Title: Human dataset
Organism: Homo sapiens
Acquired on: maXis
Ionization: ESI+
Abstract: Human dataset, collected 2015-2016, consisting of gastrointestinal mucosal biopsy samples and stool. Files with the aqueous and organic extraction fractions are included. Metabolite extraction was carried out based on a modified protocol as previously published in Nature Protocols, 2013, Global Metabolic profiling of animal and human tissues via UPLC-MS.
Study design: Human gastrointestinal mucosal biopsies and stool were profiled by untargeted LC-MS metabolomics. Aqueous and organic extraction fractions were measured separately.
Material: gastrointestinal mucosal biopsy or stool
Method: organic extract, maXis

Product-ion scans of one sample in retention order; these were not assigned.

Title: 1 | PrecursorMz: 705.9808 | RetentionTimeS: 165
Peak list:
393.9807   88
430.7566   91
583.0163   102
597.0698   92
602.0254   549
603.0300   93
622.0282   87
644.0113   197
685.9833   211
705.9783   999
END

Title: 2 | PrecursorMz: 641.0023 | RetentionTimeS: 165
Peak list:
455.9814   288
474.9284   127
475.9948   131
519.9934   120
538.0045   148
540.0002   142
582.0145   172
602.0243   999
603.0231   192
622.0287   185
END

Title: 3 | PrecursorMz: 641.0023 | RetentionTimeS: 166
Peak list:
190.0936   125
238.1508   142
455.9765   175
500.0114   125
518.0085   179
540.0039   156
562.0066   113
602.0205   999
603.0212   332
622.0182   156
END

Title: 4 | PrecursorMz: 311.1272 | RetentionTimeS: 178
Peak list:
110.0741   239
129.1096   300
134.0551   232
152.0392   271
170.0488   283
188.0587   363
198.0431   999
206.0680   320
216.0540   505
239.0761   243
END

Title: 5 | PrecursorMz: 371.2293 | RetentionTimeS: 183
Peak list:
110.0699   94
129.1021   215
130.0478   85
136.0736   121
157.1114   81
157.1349   300
187.1075   999
199.1809   109
229.1569   107
247.9297   88
END

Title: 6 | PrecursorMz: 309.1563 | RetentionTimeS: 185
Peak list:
120.0808   304
129.0244   507
129.1045   443
146.0319   345
181.0498   805
193.0972   363
209.1258   423
225.0749   592
231.0650   354
275.0913   999
END

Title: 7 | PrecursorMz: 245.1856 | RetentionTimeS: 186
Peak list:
120.0784   149
142.0645   115
170.0588   248
186.0918   127
187.0929   114
197.0702   999
198.0734   283
214.0866   333
215.0819   451
229.1063   247
END

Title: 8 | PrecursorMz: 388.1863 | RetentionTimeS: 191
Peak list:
120.0819   460
129.1033   422
136.0752   507
143.1153   335
157.1329   430
173.1290   523
177.1014   367
273.1259   558
370.1763   505
388.1845   999
END

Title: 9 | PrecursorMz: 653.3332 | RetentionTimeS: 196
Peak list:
120.0802   25
187.1409   36
201.1189   30
215.1364   30
223.1515   26
242.1464   30
267.1562   33
417.2241   27
635.3257   25
653.3333   999
END

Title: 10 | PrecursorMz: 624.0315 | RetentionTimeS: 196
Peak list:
393.9693   27
413.9748   18
415.9720   17
455.9852   27
475.9927   30
477.9873   44
540.0046   114
558.0153   43
622.0286   999
624.0325   22
END

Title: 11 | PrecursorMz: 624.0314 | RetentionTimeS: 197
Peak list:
393.9682   30
413.9750   21
455.9854   23
475.9921   25
477.9880   46
540.0042   107
541.0046   18
558.0134   41
622.0282   999
624.0305   24
END

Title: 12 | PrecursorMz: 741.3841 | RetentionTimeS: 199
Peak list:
175.0768   27
215.1429   55
221.1578   31
263.1357   34
348.1575   36
480.2498   40
487.1962   29
501.1420   27
739.3394   26
741.3849   999
END

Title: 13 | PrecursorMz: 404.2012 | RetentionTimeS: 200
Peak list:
120.0833   244
129.1017   303
164.0681   186
166.0895   222
188.0715   178
197.1284   267
198.1231   193
238.0647   186
323.0927   198
404.2011   999
END

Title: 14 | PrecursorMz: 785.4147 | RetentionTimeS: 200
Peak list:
213.1610   44
229.1527   46
231.1436   40
342.1723   44
362.1459   39
407.2285   42
428.2338   40
484.2048   45
652.3647   43
785.4143   999
END

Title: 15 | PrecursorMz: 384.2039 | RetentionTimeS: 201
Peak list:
120.0796   695
123.0457   447
129.0995   617
136.0750   647
179.0177   387
188.0674   391
190.1484   421
191.0799   599
382.1828   525
384.2046   999
END

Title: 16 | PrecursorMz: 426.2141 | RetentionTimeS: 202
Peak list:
99.0435   166
103.0553   150
120.0813   246
137.0630   148
144.0772   155
160.1106   158
380.2065   166
423.2074   164
424.1786   180
426.2140   999
END

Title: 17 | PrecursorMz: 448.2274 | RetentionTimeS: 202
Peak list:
120.0798   161
135.0774   112
136.0720   65
164.1077   56
177.1162   54
187.1416   59
263.1386   60
320.1555   55
446.2148   79
448.2270   999
END

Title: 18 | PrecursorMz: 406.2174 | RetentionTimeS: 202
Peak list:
120.0797   575
133.0631   150
136.0760   999
137.0809   222
197.1293   267
218.1000   163
257.1295   148
403.7086   172
404.2032   204
406.2175   760
END

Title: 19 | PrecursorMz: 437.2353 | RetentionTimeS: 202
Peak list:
120.0811   768
134.0873   743
155.0755   666
166.0874   852
177.1118   858
305.1573   897
375.1965   845
391.1974   999
393.2121   723
437.2311   813
END

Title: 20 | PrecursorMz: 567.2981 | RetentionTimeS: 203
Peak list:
155.0871   115
177.1071   113
229.1573   110
526.7617   107
535.7634   154
536.7621   108
564.2869   260
564.7958   215
565.2894   188
567.2977   999
END

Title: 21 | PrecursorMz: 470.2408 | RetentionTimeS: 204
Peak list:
120.0791   83
173.1279   88
180.1046   82
185.1610   62
233.0798   66
347.1648   67
348.1564   63
467.2328   134
467.7331   104
470.2395   999
END

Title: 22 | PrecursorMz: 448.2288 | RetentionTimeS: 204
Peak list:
120.0797   324
133.0822   131
135.0806   189
165.0576   133
197.1292   144
201.0999   170
217.1326   133
437.2294   133
446.3235   133
448.2257   999
END

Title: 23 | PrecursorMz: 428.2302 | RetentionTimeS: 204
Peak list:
120.0785   274
128.0705   268
136.0756   258
178.0867   288
210.1139   256
364.2334   202
410.2358   290
426.2100   394
426.7176   320
428.2289   999
END

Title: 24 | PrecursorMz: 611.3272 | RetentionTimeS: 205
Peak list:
133.0864   48
177.1133   57
261.1308   29
305.1591   35
437.2425   35
608.3133   124
608.8167   119
609.3143   62
609.8157   31
611.3240   999
END

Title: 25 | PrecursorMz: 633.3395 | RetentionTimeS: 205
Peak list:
133.0852   24
177.1133   18
243.1203   17
393.2089   22
437.2371   17
481.2584   18
630.3293   127
630.8315   72
631.3300   100
633.3371   999
END

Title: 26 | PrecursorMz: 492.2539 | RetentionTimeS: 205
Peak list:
120.0798   132
129.1046   98
131.0489   55
133.0827   105
183.1185   70
229.1519   68
264.1564   56
475.1933   63
479.2501   75
492.2530   999
END

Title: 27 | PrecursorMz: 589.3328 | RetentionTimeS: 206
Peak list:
133.0859   999
136.0747   555
180.1030   652
215.1425   502
249.1567   545
393.2126   604
481.2665   550
586.3019   694
586.8035   646
587.3031   961
END

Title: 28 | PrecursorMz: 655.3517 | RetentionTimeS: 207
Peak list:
133.0856   49
177.1144   42
261.1289   21
349.1870   21
437.2327   22
652.3421   175
652.8433   62
653.3416   69
653.8469   23
655.3505   999
END

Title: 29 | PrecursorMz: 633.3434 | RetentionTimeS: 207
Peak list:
111.0432   70
133.0847   181
155.0693   54
177.1110   45
287.1454   39
630.3250   124
630.8292   91
631.3305   105
631.8275   40
633.3377   999
END

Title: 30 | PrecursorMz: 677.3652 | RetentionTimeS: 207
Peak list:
133.0860   53
305.1590   15
393.2082   21
437.2338   20
481.2629   16
674.3541   108
674.8565   67
675.3611   48
675.8607   20
677.3638   999
END

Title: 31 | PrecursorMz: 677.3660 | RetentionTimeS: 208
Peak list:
133.0856   43
136.0740   15
177.1122   43
261.1300   14
481.2607   14
674.3572   75
674.8564   80
675.3583   61
675.8565   17
677.3644   999
END

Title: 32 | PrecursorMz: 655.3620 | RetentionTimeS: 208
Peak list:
133.0857   999
136.0799   123
173.1256   155
177.1115   284
221.1379   142
229.1541   194
375.1969   128
652.3426   454
652.8453   504
653.3453   305
END

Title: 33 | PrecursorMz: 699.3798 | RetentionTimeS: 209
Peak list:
133.0855   43
137.0582   19
177.1122   30
305.1559   24
393.2059   20
481.2635   26
696.3660   111
696.8690   93
697.3701   89
699.3764   999
END

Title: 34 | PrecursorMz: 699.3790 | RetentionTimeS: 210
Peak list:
133.0856   82
177.1139   38
243.1226   25
305.1567   22
481.2658   36
525.2859   25
696.3668   104
696.8704   102
697.3688   50
699.3760   999
END

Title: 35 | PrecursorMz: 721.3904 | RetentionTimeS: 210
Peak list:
133.0854   28
177.1112   25
183.1471   19
349.1835   24
481.2601   23
525.2849   21
718.3784   89
718.8804   95
719.3816   77
721.3889   999
END

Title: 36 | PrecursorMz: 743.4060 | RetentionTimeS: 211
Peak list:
133.0859   41
349.1839   29
437.2391   24
481.2586   31
525.2852   20
740.3951   111
740.8986   74
741.3992   50
741.8964   41
743.4033   999
END

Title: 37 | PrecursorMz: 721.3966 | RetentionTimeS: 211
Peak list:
120.0810   34
133.0856   113
155.0700   28
177.1119   46
221.1371   31
393.2088   33
718.3784   116
718.8812   67
719.3848   71
721.3902   999
END

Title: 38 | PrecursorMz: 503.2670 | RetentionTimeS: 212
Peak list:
233.0696   235
321.1187   198
349.1863   520
393.2109   250
437.2330   318
438.2430   329
481.2659   227
501.2581   408
501.5948   341
503.2654   999
END

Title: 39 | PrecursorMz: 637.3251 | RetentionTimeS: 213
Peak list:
271.1477   49
343.1675   374
344.1743   999
345.1767   217
346.1795   43
469.2572   200
470.2630   56
512.2391   130
513.2439   44
637.3254   322
END

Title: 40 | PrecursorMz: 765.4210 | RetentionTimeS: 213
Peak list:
111.0461   29
133.0866   98
177.1131   30
481.2600   28
525.2880   21
741.3959   26
762.4135   77
762.9151   89
763.4131   83
765.4186   999
END

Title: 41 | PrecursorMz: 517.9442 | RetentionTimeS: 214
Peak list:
229.1559   283
305.1571   372
349.1826   422
393.2101   412
437.2371   716
481.2630   547
482.2686   239
515.9344   583
516.2747   500
517.9424   999
END

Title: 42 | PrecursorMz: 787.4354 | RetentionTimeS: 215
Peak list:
133.0866   82
134.0896   32
221.1384   30
393.2105   34
437.2343   30
481.2601   30
784.4261   92
784.9225   91
785.9247   42
787.4315   999
END

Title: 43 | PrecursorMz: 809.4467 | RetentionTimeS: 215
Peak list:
133.0859   52
144.0779   41
177.1153   41
331.1749   31
481.2647   39
525.2850   40
806.4327   70
806.9333   73
807.4303   43
809.4452   999
END

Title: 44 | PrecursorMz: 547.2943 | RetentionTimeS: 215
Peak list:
133.0852   150
233.0726   134
349.1841   194
437.2354   219
479.2392   126
481.2604   197
525.2869   146
545.2860   331
545.6199   474
547.2927   999
END

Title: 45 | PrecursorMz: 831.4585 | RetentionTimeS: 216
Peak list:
133.0867   88
177.1112   42
420.1906   37
481.2631   40
525.2838   40
657.3619   37
828.4450   85
828.9492   123
829.4482   66
831.4570   999
END

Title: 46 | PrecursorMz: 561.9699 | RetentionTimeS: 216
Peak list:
133.0843   204
233.0750   145
305.1615   191
393.2101   154
437.2364   154
481.2612   193
525.2899   180
559.9572   227
560.2943   512
561.9681   999
END

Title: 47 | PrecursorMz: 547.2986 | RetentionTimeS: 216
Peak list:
120.0801   377
133.0872   424
180.1036   389
229.1594   512
393.2105   437
437.2335   578
481.2593   911
482.2646   484
525.2885   798
547.2920   999
END

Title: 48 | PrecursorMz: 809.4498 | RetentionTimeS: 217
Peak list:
133.0856   115
177.1126   91
464.2465   50
567.9406   47
613.3293   40
791.4471   46
806.4290   60
806.9387   106
807.4388   61
809.4448   999
END

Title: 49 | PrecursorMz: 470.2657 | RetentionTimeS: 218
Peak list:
126.0893   73
166.0855   105
180.1019   75
187.1080   57
285.1585   66
344.1717   110
345.1826   999
346.1837   214
468.3066   61
470.2661   506
END

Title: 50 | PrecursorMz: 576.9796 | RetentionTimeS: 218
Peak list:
393.2089   492
437.2348   280
438.2391   252
481.2665   411
525.2881   379
569.3160   429
574.6392   676
574.9702   570
575.3083   267
576.9808   999
END

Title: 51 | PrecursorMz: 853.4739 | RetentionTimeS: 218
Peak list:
133.0843   111
137.0574   114
177.1128   101
216.1006   84
644.0178   190
722.9072   99
752.5827   89
850.4627   99
850.9647   112
853.4690   999
END

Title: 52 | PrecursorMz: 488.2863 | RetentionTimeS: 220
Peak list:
110.0710   167
178.0974   344
180.1046   77
184.1095   96
196.1087   999
197.1108   140
233.1634   82
263.1370   87
474.3577   236
488.2903   209
END

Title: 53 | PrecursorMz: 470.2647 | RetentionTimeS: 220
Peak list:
123.9992   151
130.0892   168
180.1026   192
323.1322   153
344.1747   252
345.1805   999
346.1840   146
365.0969   183
452.1691   175
470.2645   394
END

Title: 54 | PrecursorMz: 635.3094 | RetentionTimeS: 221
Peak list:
133.0860   123
180.1047   148
343.1260   217
344.1782   176
359.1272   121
510.2230   999
511.2255   177
633.3302   233
633.6669   235
635.2999   425
END

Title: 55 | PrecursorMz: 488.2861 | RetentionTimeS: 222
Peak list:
120.0799   378
178.0952   248
183.1605   219
185.1646   309
196.1066   999
233.1664   266
261.1610   226
345.1439   241
474.3576   351
488.2834   329
END

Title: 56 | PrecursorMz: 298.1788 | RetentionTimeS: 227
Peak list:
126.0919   315
166.0854   738
180.1017   340
211.1234   441
212.1310   319
213.1386   421
225.1389   369
271.1449   307
272.1519   396
285.1605   999
END

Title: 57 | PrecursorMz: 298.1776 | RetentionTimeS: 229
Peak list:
152.0701   217
166.0860   459
178.0854   276
180.1016   283
211.1223   239
212.1303   224
226.1439   280
271.1430   216
285.1577   999
286.1646   235
END

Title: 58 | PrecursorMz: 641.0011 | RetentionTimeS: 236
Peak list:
297.1389   182
343.1628   171
343.1683   271
466.2203   281
485.2466   178
524.3034   182
602.0177   999
603.0298   339
622.0236   283
623.0858   180
END

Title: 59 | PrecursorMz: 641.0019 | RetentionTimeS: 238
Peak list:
136.0748   112
159.0974   119
529.1815   110
562.0119   127
573.3011   134
581.9967   123
602.0204   999
603.0259   116
622.0254   139
631.2845   152
END

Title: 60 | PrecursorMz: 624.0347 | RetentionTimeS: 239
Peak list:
393.9717   29
413.9786   22
415.9730   16
455.9889   22
475.9934   25
477.9902   47
540.0076   110
558.0176   41
622.0313   999
624.0331   21
END

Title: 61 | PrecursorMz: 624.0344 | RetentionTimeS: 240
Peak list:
393.9716   26
413.9771   17
415.9737   19
455.9883   24
475.9945   24
477.9897   48
540.0072   107
558.0177   36
622.0312   999
624.0340   22
END

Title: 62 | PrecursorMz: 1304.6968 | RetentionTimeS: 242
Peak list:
361.2276   278
438.2318   464
535.2830   678
614.3264   363
632.3376   349
633.3348   278
729.3915   999
730.3923   365
850.4437   471
1024.5270   296
END

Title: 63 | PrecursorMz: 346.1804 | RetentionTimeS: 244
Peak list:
93.0741   55
127.0048   51
159.0896   52
165.0501   53
168.0810   52
180.1047   53
234.8945   52
246.1280   978
247.1308   227
346.1808   999
END

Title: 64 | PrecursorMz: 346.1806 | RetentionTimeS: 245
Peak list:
180.1007   67
184.0699   76
224.1224   72
225.0111   77
246.1275   999
247.1343   91
285.1964   80
289.0509   87
301.8649   83
346.1801   816
END

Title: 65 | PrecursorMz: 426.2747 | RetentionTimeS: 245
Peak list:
122.0964   166
126.0917   141
166.0901   120
250.0907   120
273.0487   131
298.1214   143
300.1833   209
301.1920   999
302.1933   224
426.2756   465
END

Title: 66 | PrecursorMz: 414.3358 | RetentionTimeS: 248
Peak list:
98.0963   48
151.0443   44
168.0996   62
171.1168   53
185.9780   38
227.0963   39
289.1011   42
383.9592   46
412.2676   41
414.3363   999
END

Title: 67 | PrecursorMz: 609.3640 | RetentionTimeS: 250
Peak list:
129.1026   97
180.1020   999
303.1721   294
359.1974   274
360.2010   108
484.2805   527
485.2848   172
486.2533   98
547.3354   92
609.3645   358
END

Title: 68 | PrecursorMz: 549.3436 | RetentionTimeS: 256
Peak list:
227.1538   18
285.1614   20
299.1757   445
300.1834   999
301.1865   228
302.1890   23
424.2590   123
425.2665   169
426.2710   71
549.3427   283
END

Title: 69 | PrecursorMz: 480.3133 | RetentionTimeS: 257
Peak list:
136.0729   87
147.1201   82
187.1525   82
284.1116   97
330.0921   154
342.0915   92
380.3259   133
382.3450   999
383.3493   224
401.1227   86
END

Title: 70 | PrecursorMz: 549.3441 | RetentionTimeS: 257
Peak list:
227.1544   15
285.1599   13
299.1762   412
300.1837   999
301.1871   179
302.1899   21
424.2597   91
425.2662   142
426.2703   46
549.3432   207
END

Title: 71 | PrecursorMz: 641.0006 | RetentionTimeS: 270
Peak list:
180.1020   999
181.1050   141
287.1447   108
303.1731   125
347.1597   442
348.1647   117
470.2668   117
582.0226   102
602.0206   513
637.9941   120
END

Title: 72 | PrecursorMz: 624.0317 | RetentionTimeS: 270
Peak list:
393.9700   31
413.9758   22
415.9723   19
455.9856   23
475.9919   27
477.9872   50
540.0051   116
558.0140   40
622.0288   999
624.0307   23
END

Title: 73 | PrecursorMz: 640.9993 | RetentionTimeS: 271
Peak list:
180.1003   620
287.1397   192
303.1681   160
347.1604   332
361.1726   188
464.2056   154
486.2576   325
500.2403   171
602.0191   999
622.0328   234
END

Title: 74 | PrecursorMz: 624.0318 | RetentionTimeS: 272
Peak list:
331.9530   19
393.9709   34
413.9751   18
455.9866   24
475.9922   33
477.9882   48
540.0052   126
558.0150   40
622.0291   999
624.0330   23
END

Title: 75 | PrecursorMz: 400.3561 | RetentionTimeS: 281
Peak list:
98.9579   35
115.9615   162
117.9577   72
131.9744   35
229.9193   33
245.9410   37
311.9444   53
393.9724   40
398.3407   95
400.3568   999
END

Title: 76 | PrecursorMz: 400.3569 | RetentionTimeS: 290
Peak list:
115.9616   119
117.9579   68
126.9678   64
131.9749   69
159.9715   68
247.9294   56
393.9748   55
395.9771   81
398.3416   824
400.3571   999
END

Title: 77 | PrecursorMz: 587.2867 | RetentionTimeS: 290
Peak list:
129.1037   245
255.1520   252
297.1246   264
299.1404   958
300.1431   421
343.1311   365
413.9819   296
475.9930   274
558.0208   593
587.2883   999
END

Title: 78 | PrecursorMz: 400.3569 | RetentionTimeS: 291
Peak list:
98.0935   86
115.9615   129
117.9580   63
133.9692   68
246.9250   69
327.9909   64
373.9670   70
397.9630   68
398.3416   785
400.3571   999
END

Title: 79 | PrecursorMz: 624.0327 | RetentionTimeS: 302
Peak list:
331.9546   18
393.9701   33
415.9724   19
455.9872   31
475.9936   30
477.9891   47
540.0063   115
558.0152   41
622.0304   999
624.0347   22
END

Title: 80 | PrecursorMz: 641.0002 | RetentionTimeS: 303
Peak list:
180.1245   151
225.0915   149
455.9992   192
539.9999   156
562.0195   190
582.0204   257
602.0262   999
603.0256   228
604.0265   154
641.0098   149
END

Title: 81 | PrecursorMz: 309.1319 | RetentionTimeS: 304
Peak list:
116.0056   104
133.1007   220
147.0431   106
149.1381   94
224.0868   125
226.1023   101
233.1014   96
258.1618   91
278.0628   96
309.1310   999
END

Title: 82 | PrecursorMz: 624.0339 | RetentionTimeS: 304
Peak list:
393.9717   27
413.9779   20
415.9730   17
455.9875   23
475.9942   27
477.9905   45
540.0072   116
558.0168   40
622.0316   999
624.0344   21
END

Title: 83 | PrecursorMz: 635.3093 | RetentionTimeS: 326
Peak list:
180.1019   298
331.1338   714
349.1424   999
350.1456   259
367.1553   779
385.1422   159
456.2159   594
510.2285   542
511.2292   280
635.3106   351
END

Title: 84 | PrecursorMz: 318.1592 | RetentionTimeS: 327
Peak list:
120.0800   198
123.0426   148
162.0867   227
180.1006   999
181.1062   135
188.0362   165
206.0489   472
222.0431   130
224.0565   342
242.0687   423
END

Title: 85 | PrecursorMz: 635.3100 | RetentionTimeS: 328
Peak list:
331.1336   587
343.1394   132
348.9906   125
349.1449   999
367.1529   691
369.1573   140
385.1475   211
456.2152   383
457.2169   130
510.2275   599
END

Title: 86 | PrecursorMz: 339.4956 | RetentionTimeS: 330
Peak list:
129.0696   119
146.0886   121
162.0642   122
180.1019   999
206.0476   689
207.0552   232
224.0571   308
242.0679   122
313.1151   124
331.1285   149
END

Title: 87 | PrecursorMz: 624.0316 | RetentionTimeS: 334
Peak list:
393.9697   40
413.9766   24
415.9702   22
455.9868   29
475.9924   31
477.9886   56
540.0043   134
558.0149   45
622.0281   999
624.0311   21
END

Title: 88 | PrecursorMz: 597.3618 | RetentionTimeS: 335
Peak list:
180.1012   999
181.1047   138
182.1080   100
269.1440   71
305.1882   84
345.1819   79
470.2596   78
573.1764   76
595.3076   125
595.3568   121
END

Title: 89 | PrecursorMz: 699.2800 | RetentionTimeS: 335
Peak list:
139.0430   97
310.1459   103
391.2297   94
504.2028   106
522.0856   113
562.2502   251
563.2672   371
564.2686   145
622.0284   110
699.2805   999
END

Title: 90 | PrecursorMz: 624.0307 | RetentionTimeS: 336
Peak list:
331.9532   17
393.9709   26
413.9766   19
455.9860   26
475.9941   24
477.9885   51
540.0045   115
558.0145   44
622.0288   999
624.0323   25
END

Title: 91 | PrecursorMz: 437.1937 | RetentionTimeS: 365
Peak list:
107.0845   133
121.1044   109
157.0984   113
170.1334   109
199.0435   137
217.0524   109
371.2053   113
418.3404   135
435.2684   117
437.1920   999
END

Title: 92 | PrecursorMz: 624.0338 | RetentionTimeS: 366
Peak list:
393.9708   28
413.9778   18
415.9727   17
455.9879   26
475.9940   31
477.9890   50
540.0059   116
558.0165   45
622.0302   999
624.0342   20
END

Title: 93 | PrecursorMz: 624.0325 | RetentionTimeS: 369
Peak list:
393.9707   27
413.9757   15
455.9868   24
475.9933   28
477.9878   50
540.0040   103
541.0062   15
558.0150   43
622.0285   999
624.0332   25
END

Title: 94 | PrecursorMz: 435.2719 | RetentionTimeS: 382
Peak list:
107.0886   297
117.0704   149
120.0881   230
135.1166   138
213.1664   149
247.0736   136
270.0865   155
333.2467   142
381.2508   145
435.2735   999
END

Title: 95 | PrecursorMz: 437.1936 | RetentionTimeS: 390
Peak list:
95.0857   51
98.9832   59
124.0169   41
155.0112   108
173.0211   47
243.2301   45
268.2651   160
299.2581   999
435.2725   57
437.1917   69
END

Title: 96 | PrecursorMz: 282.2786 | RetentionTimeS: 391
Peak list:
107.0493   163
118.9206   505
136.9311   999
154.9433   236
174.9442   149
192.9586   409
193.9567   163
196.9624   142
210.9688   326
216.1265   142
END

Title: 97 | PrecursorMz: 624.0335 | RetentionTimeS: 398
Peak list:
393.9704   35
413.9757   19
415.9713   17
455.9862   30
475.9922   31
477.9887   52
540.0051   131
558.0154   44
622.0292   999
624.0327   19
END

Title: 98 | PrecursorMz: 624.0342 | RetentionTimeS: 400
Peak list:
393.9720   25
413.9771   17
415.9737   21
455.9875   26
475.9944   27
477.9901   43
540.0067   117
558.0166   36
622.0310   999
624.0349   20
END

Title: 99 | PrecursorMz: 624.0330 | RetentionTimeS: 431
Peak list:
393.9704   29
413.9766   19
415.9720   17
455.9865   27
475.9931   28
477.9884   43
540.0055   111
558.0157   38
622.0300   999
624.0328   24
END

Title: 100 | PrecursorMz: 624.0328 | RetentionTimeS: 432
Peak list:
393.9711   24
413.9757   16
415.9736   17
455.9862   25
475.9927   23
477.9888   44
540.0060   118
558.0153   37
622.0298   999
624.0336   27
END

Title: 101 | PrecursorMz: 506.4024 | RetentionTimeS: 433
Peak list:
104.1063   297
145.1017   132
165.0918   154
186.1180   156
195.0051   134
246.1030   132
312.0632   139
331.2209   132
460.2571   234
506.4037   999
END

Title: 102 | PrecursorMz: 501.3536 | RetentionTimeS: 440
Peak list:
95.0833   41
123.1149   50
164.9319   47
396.2222   41
431.2396   47
457.0809   40
483.3341   89
499.3360   80
499.3730   248
501.3531   999
END

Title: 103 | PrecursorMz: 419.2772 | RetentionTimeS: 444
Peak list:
143.0855   54
147.1180   56
157.1039   71
201.1649   68
255.2103   69
317.2404   78
335.1902   56
359.2575   60
383.3304   63
419.2773   999
END

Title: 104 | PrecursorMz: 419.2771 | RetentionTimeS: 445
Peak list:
95.0855   42
147.1134   86
159.1194   44
203.1876   58
217.1969   47
317.2430   69
341.2515   41
359.2560   44
383.3359   65
419.2775   999
END

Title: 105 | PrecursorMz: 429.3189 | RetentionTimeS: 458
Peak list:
115.0358   134
133.1007   89
149.0956   196
175.1444   88
184.8944   93
192.9544   95
262.0357   82
325.2060   100
336.2824   83
429.3172   999
END

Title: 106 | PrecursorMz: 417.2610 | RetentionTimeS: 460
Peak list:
125.0187   156
173.0663   119
175.1119   204
177.0927   135
320.2010   123
325.2049   150
339.2499   138
351.1836   119
369.1944   127
417.2607   999
END

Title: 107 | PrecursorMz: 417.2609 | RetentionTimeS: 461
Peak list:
121.1000   192
132.0947   142
147.1180   134
233.0802   146
332.1386   127
339.2302   184
351.1879   223
357.2357   244
415.3206   269
417.2638   999
END

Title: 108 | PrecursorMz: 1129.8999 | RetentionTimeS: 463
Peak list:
149.1322   40
195.1379   38
209.1538   36
223.1691   33
249.1846   32
323.2732   45
341.2842   149
342.2876   39
359.2950   999
360.2979   275
END

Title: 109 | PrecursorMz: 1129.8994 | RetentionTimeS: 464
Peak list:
195.1371   55
209.1530   32
249.1835   35
263.2008   32
323.2723   49
341.2832   126
342.2874   42
359.2940   999
360.2970   267
361.3000   45
END

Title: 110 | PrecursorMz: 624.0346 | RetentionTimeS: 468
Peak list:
393.9714   24
413.9770   18
455.9872   27
475.9929   22
477.9907   54
540.0068   124
541.0079   17
558.0167   41
622.0309   999
624.0339   23
END

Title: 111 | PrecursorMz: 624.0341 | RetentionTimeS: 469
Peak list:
331.9548   17
393.9708   33
415.9723   18
455.9880   25
475.9944   30
477.9892   58
540.0070   111
558.0163   42
622.0305   999
624.0330   22
END

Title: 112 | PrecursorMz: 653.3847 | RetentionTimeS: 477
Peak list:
233.9978   18
311.0300   18
319.2214   22
354.0272   23
355.1620   23
372.0383   60
389.1827   22
595.3809   66
650.4614   30
653.3861   999
END

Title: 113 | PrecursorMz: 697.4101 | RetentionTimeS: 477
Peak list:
131.0669   40
153.0539   42
319.2277   55
375.2528   43
397.6896   40
431.2444   43
452.2393   45
589.2401   36
619.6870   35
697.4088   999
END

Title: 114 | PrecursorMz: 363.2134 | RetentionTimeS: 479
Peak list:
115.0768   84
121.0273   73
176.9173   69
231.1812   100
321.1279   74
355.0580   79
359.1649   100
361.2234   82
361.2720   111
363.2133   999
END

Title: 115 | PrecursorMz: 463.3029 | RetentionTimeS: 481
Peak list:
149.0960   164
150.0976   108
167.0674   55
182.0046   59
187.1132   61
242.1448   54
298.2725   63
323.2720   64
351.2483   122
463.3021   999
END

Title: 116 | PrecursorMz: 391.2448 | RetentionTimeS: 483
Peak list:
121.0600   124
247.0806   157
281.2499   124
288.9844   191
297.9944   142
306.9890   146
331.2239   299
335.1917   126
353.1948   126
391.2437   999
END

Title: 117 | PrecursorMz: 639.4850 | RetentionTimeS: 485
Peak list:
321.2097   268
322.2143   92
337.2694   53
339.2204   916
340.2236   233
357.2307   999
358.2349   234
375.2411   291
376.2451   98
639.4850   300
END

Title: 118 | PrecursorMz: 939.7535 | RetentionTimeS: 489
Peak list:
339.2212   184
340.2247   35
357.2321   299
358.2344   64
375.2421   102
376.2464   22
639.4867   999
640.4904   360
641.4915   76
642.4918   15
END
